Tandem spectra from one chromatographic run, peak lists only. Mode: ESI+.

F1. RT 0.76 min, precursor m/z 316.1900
[86.0965, 17],
[98.0600, 3],
[183.1492, 16],
[185.0922, 3],
[203.1025, 100],
[211.1440, 16],
[298.1754, 2],
[316.1863, 16]

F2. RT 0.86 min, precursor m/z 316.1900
[86.0965, 16],
[98.0600, 3],
[183.1492, 17],
[185.0921, 3],
[203.1026, 100],
[211.1441, 16],
[298.1754, 2],
[316.1863, 18]

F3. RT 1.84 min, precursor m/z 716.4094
[98.0600, 17],
[110.0712, 17],
[126.0549, 23],
[143.1178, 6],
[156.0768, 59],
[167.1178, 7],
[169.1338, 6],
[195.1127, 17],
[215.1391, 9],
[255.1445, 6],
[265.1274, 3],
[268.1643, 4],
[294.1808, 11],
[312.1909, 18],
[352.1980, 18],
[363.2383, 7],
[391.2337, 15],
[409.2450, 7],
[449.2505, 39],
[546.3032, 100],
[561.3398, 3],
[716.4097, 23]

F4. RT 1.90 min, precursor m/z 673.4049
[86.0965, 26],
[98.0600, 24],
[110.0713, 25],
[126.0549, 25],
[167.1179, 7],
[169.1335, 6],
[170.0924, 100],
[183.1492, 33],
[195.1127, 17],
[211.1441, 21],
[269.1604, 13],
[290.1857, 9],
[294.1806, 15],
[308.1965, 6],
[363.2392, 5],
[366.2137, 22],
[391.2347, 8],
[463.2663, 99],
[504.3172, 8],
[560.3193, 29],
[655.3930, 6],
[673.4036, 75]

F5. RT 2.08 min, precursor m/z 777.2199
[95.0492, 3],
[110.0600, 4],
[122.0599, 3],
[123.0440, 5],
[137.0472, 5],
[138.0549, 4],
[153.0544, 6],
[166.0499, 86],
[179.0577, 2],
[181.0369, 12],
[194.0448, 100],
[196.0604, 56],
[212.0553, 34],
[224.0555, 92],
[242.0658, 20],
[447.3463, 2]

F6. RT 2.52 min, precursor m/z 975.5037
[86.0966, 5],
[86.8841, 4],
[147.0439, 43],
[162.0548, 5],
[164.1072, 9],
[187.1624, 4],
[204.1014, 54],
[221.1287, 5],
[230.1386, 23],
[261.1595, 9],
[263.1392, 10],
[275.1748, 18],
[291.1690, 5],
[292.2014, 49],
[438.2389, 100],
[454.2323, 46],
[484.2470, 6],
[489.0768, 4],
[502.2550, 46],
[520.2631, 7],
[538.2763, 24],
[937.0784, 5]

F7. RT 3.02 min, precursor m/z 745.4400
[86.0965, 34],
[179.0815, 11],
[183.1493, 8],
[207.0766, 47],
[209.0918, 12],
[219.0764, 18],
[227.1032, 11],
[229.1547, 100],
[237.0871, 49],
[255.0969, 21],
[273.1074, 24],
[304.1639, 13],
[320.1602, 36],
[322.1759, 12],
[332.1609, 10],
[342.2390, 15],
[350.1711, 28],
[368.1821, 6],
[386.1919, 21],
[433.2454, 18],
[445.2461, 11],
[463.2549, 28]

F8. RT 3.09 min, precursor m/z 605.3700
[86.0966, 3],
[136.0757, 1],
[236.1371, 4],
[251.1367, 2],
[263.1468, 2],
[264.1320, 1],
[282.1422, 6],
[349.2210, 10],
[377.2167, 2],
[395.2267, 12],
[491.2947, 1],
[492.2791, 33],
[605.3638, 100]

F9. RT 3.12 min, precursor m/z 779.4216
[86.0964, 28],
[164.1066, 9],
[179.0815, 10],
[194.1174, 12],
[209.1292, 8],
[229.1543, 9],
[239.1389, 15],
[263.1387, 100],
[275.1391, 11],
[292.1652, 24],
[304.1646, 9],
[320.1600, 25],
[322.1764, 36],
[332.1596, 15],
[340.1868, 13],
[350.1707, 41],
[368.1816, 21],
[376.2225, 14],
[433.2432, 14],
[463.2544, 33],
[499.2738, 11],
[725.3928, 9]

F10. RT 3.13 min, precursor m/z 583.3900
[84.0810, 3],
[86.0965, 100],
[102.0911, 6],
[110.0713, 25],
[120.0808, 5],
[136.0757, 4],
[178.1219, 7],
[183.1499, 5],
[184.0502, 3],
[197.1289, 5],
[211.1446, 6],
[216.1243, 4],
[220.0157, 3],
[227.1057, 7],
[229.1548, 88],
[242.1505, 40],
[327.2392, 5],
[342.2380, 4],
[355.2342, 5],
[396.6810, 3],
[453.0440, 4],
[545.5516, 4]

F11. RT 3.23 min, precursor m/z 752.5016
[86.0965, 52],
[157.0967, 20],
[183.1492, 72],
[185.0923, 25],
[199.1802, 19],
[201.1232, 10],
[211.1441, 63],
[227.1757, 18],
[229.1546, 100],
[263.1385, 12],
[280.1648, 31],
[298.1758, 81],
[316.1861, 29],
[323.1614, 4],
[324.2276, 6],
[393.2495, 14],
[411.2607, 14],
[496.3509, 6],
[508.3127, 5],
[524.3438, 24],
[526.2499, 4],
[526.3230, 65]

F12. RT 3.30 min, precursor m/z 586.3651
[86.0965, 27],
[98.0600, 3],
[120.0806, 3],
[126.0547, 2],
[183.1493, 28],
[211.1443, 42],
[217.1339, 2],
[229.1539, 3],
[263.1388, 100],
[306.2164, 4],
[324.2281, 11],
[376.2237, 8],
[473.2762, 2],
[586.3616, 21]

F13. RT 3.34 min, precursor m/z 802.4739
[86.0964, 13],
[98.0601, 6],
[126.0549, 8],
[136.0757, 21],
[167.1183, 2],
[173.1283, 13],
[195.1130, 2],
[201.1233, 9],
[233.1286, 24],
[261.1224, 12],
[279.1336, 5],
[295.1653, 11],
[296.1971, 4],
[358.1768, 2],
[376.1844, 8],
[392.2183, 16],
[489.2706, 100]

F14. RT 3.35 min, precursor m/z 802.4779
[86.0964, 15],
[98.0601, 6],
[120.0809, 2],
[126.0552, 8],
[136.0754, 22],
[167.1182, 2],
[173.1287, 14],
[195.1132, 8],
[201.1234, 10],
[211.1443, 2],
[226.1177, 2],
[233.1280, 20],
[261.1230, 15],
[279.1342, 2],
[295.1654, 10],
[296.1962, 3],
[358.1743, 3],
[376.1844, 10],
[392.2184, 17],
[411.2619, 2],
[489.2710, 100],
[602.3530, 3]

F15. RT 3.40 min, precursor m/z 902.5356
[115.0843, 2],
[248.8241, 2],
[335.0558, 2],
[349.2220, 2],
[374.7271, 2],
[447.1886, 36],
[448.1924, 32],
[477.1994, 34],
[478.2027, 29],
[559.3528, 3],
[646.3887, 3],
[789.4495, 13],
[863.2510, 3],
[902.5321, 100]

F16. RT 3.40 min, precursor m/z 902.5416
[86.0964, 6],
[118.9159, 3],
[186.1692, 3],
[425.5179, 3],
[447.1875, 24],
[448.1934, 15],
[477.1997, 31],
[478.2021, 28],
[552.2366, 3],
[789.4448, 6],
[868.8472, 3],
[902.5323, 100]

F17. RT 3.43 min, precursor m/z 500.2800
[86.0963, 10],
[136.0755, 2],
[145.0285, 15],
[177.0547, 100],
[279.1696, 47],
[455.2181, 18],
[500.2858, 4]

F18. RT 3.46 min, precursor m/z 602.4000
[86.0965, 41],
[120.0805, 3],
[183.1494, 10],
[199.1804, 29],
[211.1443, 7],
[227.1755, 27],
[229.1543, 7],
[233.1647, 2],
[263.1386, 100],
[376.2240, 14]

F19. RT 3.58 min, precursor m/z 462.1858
[86.0965, 9],
[107.0492, 31],
[121.0647, 60],
[149.0595, 11],
[157.0649, 28],
[164.0708, 7],
[175.0394, 9],
[177.0551, 8],
[201.0547, 32],
[214.1319, 9],
[247.0749, 8],
[257.0586, 10],
[265.0850, 10],
[267.1015, 21],
[277.0843, 9],
[281.1169, 9],
[289.0867, 22],
[295.0956, 100],
[307.0960, 42],
[325.1068, 9],
[432.1798, 31],
[462.1865, 23]

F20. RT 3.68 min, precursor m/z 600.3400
[86.0963, 26],
[147.0448, 6],
[162.0216, 26],
[179.0482, 30],
[263.1383, 100],
[275.1996, 10],
[302.1816, 6],
[310.1343, 7],
[497.9982, 6]

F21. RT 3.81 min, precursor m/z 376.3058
[142.8667, 19],
[183.1500, 19],
[233.1653, 38],
[263.1389, 100]

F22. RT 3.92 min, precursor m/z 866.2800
[77.0624, 2],
[99.8972, 3],
[109.0283, 17],
[127.0387, 14],
[145.0282, 16],
[163.0384, 5],
[169.0493, 16],
[177.0547, 100],
[178.9698, 3],
[227.9907, 3],
[303.0850, 5],
[345.0980, 12],
[397.8830, 2],
[746.0923, 3]

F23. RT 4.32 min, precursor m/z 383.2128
[229.0746, 29],
[230.1340, 4],
[247.0855, 9],
[265.1111, 8],
[273.8253, 4],
[283.1209, 28],
[333.1719, 6],
[351.1838, 24],
[383.2080, 100]

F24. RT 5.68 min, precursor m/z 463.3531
[112.0367, 6],
[147.9808, 4],
[299.2347, 9],
[300.2370, 22],
[356.9402, 4],
[392.3134, 6],
[417.3371, 6],
[423.7166, 4],
[463.3488, 100]

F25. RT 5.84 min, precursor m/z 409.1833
[81.0699, 2],
[89.0421, 5],
[116.0528, 71],
[172.1154, 100],
[203.1068, 2],
[204.0875, 20]

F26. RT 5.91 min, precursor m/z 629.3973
[84.0926, 21],
[154.0863, 27],
[161.2083, 25],
[164.1582, 23],
[284.1493, 32],
[320.7675, 26],
[349.1974, 33],
[376.4130, 24],
[397.2779, 34],
[541.0060, 30],
[569.4222, 100]

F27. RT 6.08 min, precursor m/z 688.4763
[124.0684, 1],
[167.1647, 1],
[216.1384, 6],
[221.2450, 1],
[234.1481, 5],
[244.1333, 9],
[251.0872, 1],
[253.1067, 6],
[262.1433, 6],
[280.1521, 1],
[290.1377, 5],
[305.1710, 3],
[308.1491, 7],
[358.8156, 1],
[404.2033, 2],
[433.2564, 2],
[443.7402, 1],
[447.3468, 2],
[516.3301, 16],
[576.3512, 3],
[628.4574, 15],
[688.4758, 100]

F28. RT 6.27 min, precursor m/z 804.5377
[86.0967, 8],
[146.9819, 18],
[621.4843, 12],
[736.5343, 100],
[745.4792, 3],
[804.5479, 3]

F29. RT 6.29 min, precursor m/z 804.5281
[86.0964, 5],
[146.9817, 10],
[621.4867, 11],
[736.5334, 100],
[745.4730, 5]

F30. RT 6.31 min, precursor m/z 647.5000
[86.1220, 1],
[95.0853, 1],
[177.0548, 4],
[178.0583, 4],
[276.3240, 1],
[291.0784, 1],
[298.3131, 1],
[313.2712, 4],
[335.2192, 25],
[367.1115, 9],
[391.2451, 13],
[423.1724, 17],
[479.2351, 24],
[513.3122, 1],
[535.2969, 29],
[591.3605, 21],
[647.4977, 100]

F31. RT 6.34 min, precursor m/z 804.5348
[86.0964, 13],
[95.0131, 3],
[145.0625, 3],
[146.9819, 25],
[459.9994, 3],
[563.1672, 3],
[621.4832, 16],
[700.8863, 4],
[736.5347, 100],
[745.4818, 3],
[804.5452, 6]

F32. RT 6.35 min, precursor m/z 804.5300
[86.0964, 7],
[122.0346, 4],
[146.9815, 30],
[438.8263, 3],
[439.7090, 4],
[621.4790, 17],
[728.0516, 4],
[736.5339, 100],
[745.4769, 5]

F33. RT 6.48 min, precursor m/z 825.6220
[86.9124, 4],
[116.9883, 3],
[121.8597, 3],
[125.0430, 3],
[242.1538, 27],
[243.1377, 4],
[260.1644, 19],
[270.1490, 22],
[272.1690, 3],
[279.1567, 5],
[288.1594, 28],
[306.1690, 30],
[316.1540, 16],
[334.1645, 70],
[352.1756, 100],
[355.4023, 3],
[406.7775, 3],
[415.7891, 4],
[484.7654, 3],
[534.4096, 4],
[664.0521, 3]

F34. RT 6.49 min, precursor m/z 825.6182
[173.9252, 4],
[242.1540, 9],
[243.1370, 7],
[244.1705, 5],
[260.1636, 16],
[261.1479, 5],
[270.1496, 19],
[288.1601, 27],
[306.1695, 24],
[316.1544, 25],
[334.1640, 86],
[344.2175, 4],
[352.1755, 100],
[584.0289, 5],
[600.7068, 4]

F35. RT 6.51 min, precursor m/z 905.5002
[134.0692, 5],
[257.8255, 5],
[325.2106, 11],
[557.2712, 50],
[759.8132, 8],
[837.5118, 100]

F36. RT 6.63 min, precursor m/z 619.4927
[195.0993, 29],
[235.1305, 26],
[335.2188, 92],
[619.4917, 100]

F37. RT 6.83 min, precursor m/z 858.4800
[91.9301, 4],
[111.0441, 7],
[119.0856, 100],
[129.0541, 4],
[133.0644, 4],
[229.0020, 8],
[265.1050, 4],
[293.1017, 7],
[303.1820, 4],
[311.1112, 26],
[313.8933, 4],
[373.6904, 4],
[427.2518, 53],
[790.5748, 8]

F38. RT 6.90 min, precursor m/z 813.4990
[81.0700, 2],
[83.0854, 1],
[104.9921, 8],
[116.9920, 3],
[121.1003, 1],
[160.9819, 6],
[202.9927, 2],
[221.0038, 2],
[223.1864, 1],
[279.0457, 7],
[301.2092, 5],
[325.2118, 6],
[337.2743, 6],
[338.2738, 2],
[339.2906, 8],
[340.2925, 6],
[515.2617, 2],
[533.2694, 19],
[557.2699, 26],
[602.5242, 6],
[658.7137, 1],
[813.5096, 100]

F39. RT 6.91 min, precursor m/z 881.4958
[208.9834, 4],
[301.2100, 6],
[366.1246, 5],
[533.2697, 23],
[557.2690, 28],
[651.2905, 5],
[699.6904, 5],
[770.8309, 5],
[813.5118, 100]

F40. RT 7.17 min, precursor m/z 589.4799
[244.0804, 1],
[333.2394, 10],
[461.6731, 1],
[589.4791, 100]

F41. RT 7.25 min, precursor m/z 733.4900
[81.0700, 5],
[95.0854, 8],
[112.9562, 4],
[125.1280, 4],
[134.9818, 43],
[144.0966, 4],
[175.1523, 4],
[194.1275, 4],
[302.7714, 5],
[337.2345, 100],
[565.7324, 5],
[576.5022, 5],
[590.3563, 6],
[596.8721, 4],
[621.4844, 39],
[663.5243, 5]

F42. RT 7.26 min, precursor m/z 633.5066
[209.1149, 25],
[249.1458, 24],
[349.2351, 94],
[633.5063, 100]

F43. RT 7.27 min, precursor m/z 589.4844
[80.0512, 3],
[146.1292, 3],
[244.0863, 3],
[244.1377, 3],
[333.2403, 12],
[385.1235, 4],
[589.4784, 100]

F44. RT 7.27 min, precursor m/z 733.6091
[81.0700, 5],
[118.0810, 2],
[123.1171, 2],
[126.8608, 2],
[134.9818, 23],
[175.9749, 2],
[258.1033, 2],
[337.2348, 68],
[599.5060, 3],
[621.4847, 31],
[733.6102, 100]

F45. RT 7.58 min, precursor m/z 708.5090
[327.0770, 10],
[383.1408, 22],
[439.2030, 47],
[440.2072, 2],
[495.2655, 100],
[496.2675, 3],
[497.2705, 5],
[551.3282, 50],
[552.3315, 2],
[553.3337, 3],
[607.3907, 51],
[609.4005, 4],
[640.5006, 5],
[663.4539, 37],
[665.4615, 3]

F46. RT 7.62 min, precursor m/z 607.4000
[141.1069, 4],
[213.1895, 4],
[327.0768, 28],
[383.1412, 49],
[413.9387, 4],
[439.2019, 68],
[495.2647, 100],
[521.1518, 4],
[551.3304, 52]

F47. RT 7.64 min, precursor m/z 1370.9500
[327.0771, 6],
[383.1411, 20],
[439.2040, 50],
[440.2091, 2],
[495.2656, 100],
[496.2685, 9],
[497.2701, 2],
[551.3285, 58],
[552.3318, 2],
[607.3914, 69],
[608.3917, 6],
[663.4533, 98],
[664.4532, 8],
[665.4589, 3],
[708.5080, 10]

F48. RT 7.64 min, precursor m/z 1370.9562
[327.0766, 5],
[383.1404, 19],
[439.2031, 47],
[495.2655, 100],
[496.2716, 8],
[551.3278, 52],
[552.3314, 4],
[607.3907, 42],
[608.3932, 2],
[663.4540, 69],
[664.4566, 6],
[665.4648, 4],
[708.5073, 5]

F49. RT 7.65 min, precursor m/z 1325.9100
[175.8415, 2],
[327.0766, 14],
[383.1411, 33],
[439.2034, 59],
[495.2659, 100],
[550.6132, 3],
[551.3302, 56],
[607.3926, 60],
[630.0675, 2],
[663.4547, 36],
[695.2347, 2]

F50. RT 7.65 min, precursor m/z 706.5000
[327.0774, 13],
[383.1407, 30],
[439.2033, 52],
[495.2658, 100],
[551.3285, 50],
[607.3913, 51],
[663.4538, 34]

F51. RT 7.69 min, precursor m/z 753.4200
[86.0966, 3],
[90.0915, 3],
[120.9664, 2],
[146.9818, 12],
[245.7275, 2],
[538.5396, 2],
[548.4758, 3],
[570.4588, 11],
[685.4356, 100],
[694.4464, 5]

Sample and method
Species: Zea mays, Bacillus subtilis
Mass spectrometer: Q-Exactive
Preparation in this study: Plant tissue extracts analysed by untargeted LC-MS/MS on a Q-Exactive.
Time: time point T1
Material: seed
Data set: Corn Time Laps II
Repository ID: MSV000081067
